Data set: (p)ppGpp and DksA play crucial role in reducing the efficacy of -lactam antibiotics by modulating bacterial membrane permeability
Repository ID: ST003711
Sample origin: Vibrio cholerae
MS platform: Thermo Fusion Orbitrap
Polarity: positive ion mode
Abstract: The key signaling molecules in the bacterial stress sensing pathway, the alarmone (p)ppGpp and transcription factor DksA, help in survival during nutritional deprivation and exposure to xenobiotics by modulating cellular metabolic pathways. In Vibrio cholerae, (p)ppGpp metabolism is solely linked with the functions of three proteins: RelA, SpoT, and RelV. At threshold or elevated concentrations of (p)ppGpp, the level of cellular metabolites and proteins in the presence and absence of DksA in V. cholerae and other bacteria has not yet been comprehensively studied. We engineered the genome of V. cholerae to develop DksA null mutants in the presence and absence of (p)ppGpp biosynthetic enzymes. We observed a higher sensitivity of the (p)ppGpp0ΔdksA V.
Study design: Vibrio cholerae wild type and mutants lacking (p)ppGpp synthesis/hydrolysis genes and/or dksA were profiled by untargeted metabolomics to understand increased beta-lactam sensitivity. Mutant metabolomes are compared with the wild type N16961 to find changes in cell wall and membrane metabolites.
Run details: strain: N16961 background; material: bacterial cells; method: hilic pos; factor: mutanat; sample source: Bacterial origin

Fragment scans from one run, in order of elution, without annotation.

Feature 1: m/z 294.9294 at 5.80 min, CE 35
50.0593 95
52.9841 98
85.9122 90
89.9746 92
115.8716 100
148.0344 90
223.2429 88
278.3390 100
291.2045 95

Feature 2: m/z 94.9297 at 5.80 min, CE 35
53.9978 100
59.3862 45

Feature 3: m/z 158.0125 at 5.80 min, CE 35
58.0654 100
70.0653 74
96.0216 59

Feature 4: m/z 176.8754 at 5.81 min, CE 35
64.0583 20
118.0866 61
149.1151 22
176.8758 100

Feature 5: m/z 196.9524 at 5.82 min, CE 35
56.2342 67
68.4171 66
68.5849 83
77.3429 63
81.3333 68
87.1717 64
107.6018 79
116.7702 73
139.5853 67
140.2629 74
161.0975 100

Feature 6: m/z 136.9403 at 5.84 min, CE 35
81.0702 100
119.0355 78

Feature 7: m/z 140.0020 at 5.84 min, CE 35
65.6428 93
69.0339 100
73.7294 90
74.8149 87
78.4745 82
121.6869 100
122.0516 86

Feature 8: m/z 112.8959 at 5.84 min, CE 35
94.1079 33
104.9844 35
112.8961 100

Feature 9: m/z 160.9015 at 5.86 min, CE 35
72.0811 62
149.9741 52
149.9891 100
160.9019 85

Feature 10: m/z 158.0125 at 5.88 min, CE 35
53.0497 75
54.9227 70
58.0653 100
70.0656 78
75.0911 72

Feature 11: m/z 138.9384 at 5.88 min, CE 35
69.0339 100
76.9296 49
93.0450 47
93.9521 46
121.0403 67

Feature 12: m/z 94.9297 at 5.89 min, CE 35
52.9751 94
53.9977 100
63.9904 84
63.9994 97
66.0087 89

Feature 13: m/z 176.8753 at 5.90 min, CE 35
62.3040 22
66.7428 23
67.3950 20
73.4357 20
82.1266 21
85.6912 21
85.8306 20
101.0153 20
118.0866 42
142.3484 25
151.3412 24
169.6113 20
176.8759 100

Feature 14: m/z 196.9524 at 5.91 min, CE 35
53.0120 88
121.0209 92
150.1869 100
179.7968 93

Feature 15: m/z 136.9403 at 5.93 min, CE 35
81.0702 50
119.0356 100

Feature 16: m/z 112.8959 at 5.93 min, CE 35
73.0095 32
74.9766 34
82.9871 31
112.8958 100

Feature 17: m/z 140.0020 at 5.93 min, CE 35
57.3773 28
57.9158 30
81.0450 100
102.2011 28
102.6953 27
105.3209 30
106.2901 28
108.8801 34
113.4011 24

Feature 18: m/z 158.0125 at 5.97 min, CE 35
55.9940 82
67.0479 94
72.0811 100

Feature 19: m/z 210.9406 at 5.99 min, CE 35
55.7883 11
59.0495 100
65.3798 13
65.4489 10
85.4716 10
86.7633 9
88.7950 9
90.7911 10
100.5808 9
113.5770 10
115.8930 12
163.9865 12
185.6803 10

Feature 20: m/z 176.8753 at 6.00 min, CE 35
58.0766 35
60.8998 30
118.0865 44
129.8760 36
135.0439 39
136.0621 39
176.8759 100

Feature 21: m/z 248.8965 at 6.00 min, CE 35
56.9639 25
72.0811 52
81.9991 24
94.9300 100
98.8941 24
101.9879 30
125.0263 27
132.9768 29
173.8974 28
203.1787 27
244.0222 26

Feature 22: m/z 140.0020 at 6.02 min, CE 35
74.9998 34
81.0451 100
115.8907 38
122.1424 38

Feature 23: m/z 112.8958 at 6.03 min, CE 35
58.0079 100
70.0654 94

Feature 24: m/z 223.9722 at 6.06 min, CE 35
56.9748 25
82.9992 27
84.9955 28
87.1150 27
90.0898 26
208.1157 31
223.9728 100

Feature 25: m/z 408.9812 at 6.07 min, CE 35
148.0612 5
261.9291 100

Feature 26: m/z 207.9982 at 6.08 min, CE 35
74.0603 100
107.0403 39
149.0601 42
175.8059 43
207.9987 49

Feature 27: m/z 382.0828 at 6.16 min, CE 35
52.0592 9
68.9547 8
70.0653 10
103.9327 10
109.8780 9
110.0718 19
193.0475 9
212.8432 25
260.8348 9
300.9200 12
382.0841 100

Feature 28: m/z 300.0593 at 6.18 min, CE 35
53.0393 85
81.9254 79
91.0068 84
99.9054 89
146.9098 86
149.9789 95
150.0309 80
194.0186 83
201.1071 86
248.0553 100

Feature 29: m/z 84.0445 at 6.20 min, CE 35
56.0497 52
84.0447 100

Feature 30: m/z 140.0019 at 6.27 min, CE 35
69.0337 4
98.9847 100

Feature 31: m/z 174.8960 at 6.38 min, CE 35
70.0655 76
79.8983 16
84.0813 100
115.0871 33

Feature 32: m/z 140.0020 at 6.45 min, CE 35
69.0338 39
83.1031 21
95.1254 20
98.9846 100
123.9281 21

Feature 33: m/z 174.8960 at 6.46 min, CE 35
50.4483 100
50.8204 74
55.0588 99
56.5431 76
56.5814 87
57.0338 79
57.1604 75
59.7043 74
59.7499 78
62.3967 95
63.2517 93
67.1891 91
82.1519 89
98.1803 88
127.2884 86
129.6175 84

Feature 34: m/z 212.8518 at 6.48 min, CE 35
50.9217 20
86.0589 19
94.9299 29
130.0980 20
139.9594 21
149.9711 26
149.9786 32
149.9934 20
150.0011 25
212.8519 100

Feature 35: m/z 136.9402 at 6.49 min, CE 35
81.0702 81
82.0401 42
105.8942 54
119.0354 100

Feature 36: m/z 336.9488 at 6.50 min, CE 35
57.0702 45
59.0494 100
71.0859 43
85.1015 43
103.0758 84
143.8161 40
144.0514 39
156.8858 78
174.8967 64
300.6867 49
318.9405 51
336.9496 67

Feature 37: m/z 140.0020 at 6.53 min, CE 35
69.0338 70
78.0523 51
81.9915 40
87.1015 45
98.9846 100
99.0268 45
101.9502 41

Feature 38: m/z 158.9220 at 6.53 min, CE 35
52.9474 31
53.0086 39
53.0103 36
55.0781 37
59.0497 34
63.0029 35
71.0004 33
72.0559 100
82.9300 36

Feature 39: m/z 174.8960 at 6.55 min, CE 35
51.0173 100
59.0494 99
88.8771 88
100.0760 94
104.1157 92
115.9429 89
172.1810 92

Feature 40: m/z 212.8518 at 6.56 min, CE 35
66.9968 15
94.9299 25
97.0002 15
112.1123 23
129.1393 20
212.8526 100

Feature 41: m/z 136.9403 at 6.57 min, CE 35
58.0804 66
63.0183 70
64.9627 89
81.0702 100
119.0355 78

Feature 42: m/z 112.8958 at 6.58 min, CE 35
51.0988 80
62.4542 95
63.0428 83
69.3752 74
73.7909 100
74.9686 90
90.8241 98

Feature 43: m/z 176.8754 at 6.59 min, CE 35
67.9227 22
95.8909 20
169.9580 20
176.8763 100

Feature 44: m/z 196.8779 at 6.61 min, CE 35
52.9316 34
72.0038 34
96.9277 28
162.0497 33
196.8782 100

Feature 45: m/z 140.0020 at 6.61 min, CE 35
69.0339 100
94.0475 71
98.9845 76
100.0819 61

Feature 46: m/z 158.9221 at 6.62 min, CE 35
53.0074 89
55.0617 78
65.9540 89
70.0655 100

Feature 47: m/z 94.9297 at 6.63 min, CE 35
51.3175 98
57.5124 97
63.5839 95
65.1132 79
67.0613 81
68.4632 81
70.2434 100
71.6114 88

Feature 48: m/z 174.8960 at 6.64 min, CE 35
66.0357 75
86.0402 90
89.8951 74
90.9411 77
100.0762 100
167.8075 100

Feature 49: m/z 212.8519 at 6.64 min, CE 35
58.9421 15
94.0012 14
94.9299 27
212.8523 100

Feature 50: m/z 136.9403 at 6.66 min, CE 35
55.8928 53
81.0701 100
119.0357 73

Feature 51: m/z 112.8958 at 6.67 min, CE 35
50.3833 100
54.1466 86
67.7266 92
85.9229 83

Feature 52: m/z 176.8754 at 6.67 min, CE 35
57.3241 24
59.2486 21
62.2706 19
63.8174 21
68.1777 20
69.0433 21
94.9746 23
173.5456 56
176.8759 100

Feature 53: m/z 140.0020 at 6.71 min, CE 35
55.9909 92
105.1408 97
123.0881 100
124.8691 97

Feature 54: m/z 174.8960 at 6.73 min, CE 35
72.0132 53
100.0760 100
104.0990 60
108.8828 56

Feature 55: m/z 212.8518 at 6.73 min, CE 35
79.1122 14
94.9300 32
132.1096 14
164.9386 15
166.1465 18
212.8526 100

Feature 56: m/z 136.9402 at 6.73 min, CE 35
53.0661 49
81.0703 81
94.0403 60
116.9450 47
119.0356 100

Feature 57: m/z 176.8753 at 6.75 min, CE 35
53.0435 17
59.2482 17
62.3184 17
72.0323 17
92.4273 22
129.5020 16
162.5410 17
176.8760 100

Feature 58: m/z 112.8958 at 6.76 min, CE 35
72.9341 84
74.8940 100

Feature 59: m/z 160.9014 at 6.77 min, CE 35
63.9852 55
84.0811 73
149.9949 47
150.0069 53
160.9020 100

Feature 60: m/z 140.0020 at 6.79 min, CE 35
50.9709 47
59.0665 64
69.0337 100
84.8745 51
122.8818 47

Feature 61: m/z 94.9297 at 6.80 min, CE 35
57.5369 87
61.1295 73
70.2855 93
73.5881 100
76.8561 79
79.8991 76
83.2580 82
89.2783 89
90.0131 85

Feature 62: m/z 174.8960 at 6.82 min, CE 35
62.6873 44
66.6664 41
68.8068 37
85.4265 40
89.7712 36
90.7733 40
92.7742 37
100.0760 100
144.4951 39
148.0822 50
162.6168 41

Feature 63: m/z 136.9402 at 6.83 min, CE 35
53.0120 41
69.0288 33
78.9522 38
81.0702 100
95.0859 41
106.9423 38

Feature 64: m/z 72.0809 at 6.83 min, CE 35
57.3918 57
72.0810 100

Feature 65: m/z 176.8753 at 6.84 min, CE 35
53.6090 12
53.6189 13
58.1152 13
63.3684 14
70.4588 18
76.8812 16
85.3202 14
96.2359 14
110.4680 13
132.3341 14
141.9369 14
176.8760 100

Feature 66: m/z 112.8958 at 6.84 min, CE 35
66.1360 53
71.3069 59
92.7819 51
112.8962 100

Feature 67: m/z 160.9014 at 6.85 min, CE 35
51.4781 33
53.0239 40
62.5323 37
73.9938 36
99.7812 34
129.6892 41
150.6550 36
152.6610 33
155.5370 46
160.9019 100

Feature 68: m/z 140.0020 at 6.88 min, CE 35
69.0338 100
74.0394 61
74.9988 68
81.8738 69
87.1105 75
117.8845 72
119.0899 76

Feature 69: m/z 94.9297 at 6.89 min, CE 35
51.5926 81
57.4187 100
63.1706 88
94.9302 93

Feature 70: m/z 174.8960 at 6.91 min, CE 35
100.0759 100
137.9218 40
141.0663 44
155.8996 44

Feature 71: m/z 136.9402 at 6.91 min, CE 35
81.0702 100
134.9662 49

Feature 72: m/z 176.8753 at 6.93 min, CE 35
56.6810 13
60.2485 14
73.0772 13
77.3986 14
97.4143 13
121.2225 14
126.1842 12
144.1144 13
146.2250 14
176.8758 100

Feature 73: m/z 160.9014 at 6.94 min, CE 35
52.8312 44
55.1576 41
56.1324 38
57.0698 44
61.2638 39
62.5752 41
65.6554 39
78.7021 50
83.2568 42
146.0277 39
160.9018 100

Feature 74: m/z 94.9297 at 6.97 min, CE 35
50.6371 61
51.8004 64
53.7246 67
70.3758 65
71.4546 69
82.7604 86
87.2666 73
91.7329 91
91.8575 80
94.9302 100
